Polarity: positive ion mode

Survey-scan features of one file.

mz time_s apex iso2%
101.507 664 5.1e0 -
100.957 664 6.1e0 -
303.890 665 8.1e0 -
184.983 665 2.6e1 -
154.988 665 2.5e1 -
155.984 665 7.1e0 -
562.263 665 2.0e0 -
115.967 666 2.9e1 -
165.993 666 7.1e0 -
140.996 666 1.4e1 -
100.011 666 1.1e1 -
157.998 667 1.5e1 -
101.073 667 7.1e0 -
334.245 668 1.6e1 -
156.969 668 9.8e0 -
113.016 668 1.5e1 -
412.214 668 5.1e0 -
562.263 668 2.0e0 -
128.033 668 2.0e0 -
487.229 669 1.5e1 -
100.015 669 1.0e1 -
101.013 669 5.1e0 -
169.976 669 1.0e1 -
101.970 669 4.1e0 -
579.294 670 2.5e1 -
242.892 670 8.1e0 -
112.519 671 1.7e1 -
184.989 671 2.9e1 -
101.070 671 1.3e1 -
102.033 671 7.1e0 -
199.998 671 4.1e0 -
241.887 672 2.5e1 -
182.982 672 2.3e1 -
102.012 672 6.7e0 -
128.955 672 3.5e1 -
143.967 672 3.2e1 -
241.895 673 2.0e1 -
353.276 674 2.5e1 -
101.011 674 6.1e0 -
110.523 674 4.1e0 -
